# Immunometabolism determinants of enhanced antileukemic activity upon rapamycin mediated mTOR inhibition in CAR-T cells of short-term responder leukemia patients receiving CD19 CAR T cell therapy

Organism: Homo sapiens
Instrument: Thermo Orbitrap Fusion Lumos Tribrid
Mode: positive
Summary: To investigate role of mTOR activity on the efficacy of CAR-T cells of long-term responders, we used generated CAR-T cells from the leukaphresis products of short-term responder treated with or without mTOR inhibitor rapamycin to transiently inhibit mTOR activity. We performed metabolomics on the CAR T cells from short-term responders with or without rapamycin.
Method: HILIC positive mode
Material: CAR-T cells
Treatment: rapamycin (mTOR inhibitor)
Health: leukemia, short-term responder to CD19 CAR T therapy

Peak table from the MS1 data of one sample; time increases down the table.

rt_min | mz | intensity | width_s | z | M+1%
1.29 | 78.176 | 2.4e5 | 5 | - | -
1.29 | 608.386 | 1.9e5 | 3 | - | -
1.29 | 153.139 | 1.9e5 | 8 | - | -
1.29 | 167.154 | 1.9e5 | 5 | - | -
1.29 | 446.295 | 1.8e5 | 4 | - | -
1.29 | 731.575 | 1.6e5 | 5 | - | -
1.29 | 182.139 | 1.4e5 | 6 | - | -
1.29 | 195.186 | 1.3e5 | 6 | - | -
1.29 | 604.539 | 1.3e5 | 4 | - | -
1.29 | 253.191 | 1.2e5 | 4 | - | -
1.30 | 316.321 | 1.2e6 | 4 | 1 | 25
1.30 | 209.138 | 1.0e6 | 11 | - | -
1.30 | 787.668 | 7.6e5 | 6 | 1 | 43
1.30 | 274.274 | 6.8e5 | 8 | 1 | 19
1.30 | 214.253 | 6.3e5 | 6 | - | -
1.30 | 277.191 | 5.8e5 | 8 | - | -
1.30 | 200.237 | 4.8e5 | 8 | - | -
1.30 | 344.228 | 4.7e5 | 11 | - | -
1.30 | 388.254 | 4.0e5 | 16 | - | -
1.30 | 358.368 | 3.9e5 | 4 | - | -
1.30 | 476.306 | 3.7e5 | 8 | - | -
1.30 | 432.280 | 3.6e5 | 10 | - | -
1.30 | 118.123 | 3.6e5 | 10 | - | -
1.30 | 785.652 | 3.2e5 | 6 | - | -
1.30 | 213.113 | 2.9e5 | 8 | - | -
1.30 | 240.232 | 2.9e5 | 4 | - | -
1.30 | 536.166 | 2.6e5 | 10 | - | -
1.30 | 268.923 | 2.5e5 | 8 | - | -
1.30 | 86.096 | 2.5e5 | 10 | - | -
1.30 | 327.201 | 2.4e5 | 7 | - | -
1.30 | 339.185 | 2.4e5 | 3 | - | -
1.30 | 330.337 | 2.3e5 | 6 | - | -
1.30 | 223.154 | 2.3e5 | 4 | - | -
1.30 | 799.670 | 2.3e5 | 4 | - | -
1.30 | 218.212 | 2.2e5 | 7 | - | -
1.30 | 373.295 | 2.1e5 | 9 | - | -
1.30 | 78.286 | 1.8e5 | 4 | - | -
1.30 | 87.044 | 1.7e5 | 33 | - | -
1.30 | 101.107 | 1.6e5 | 10 | - | -
1.30 | 302.305 | 1.6e5 | 11 | - | -
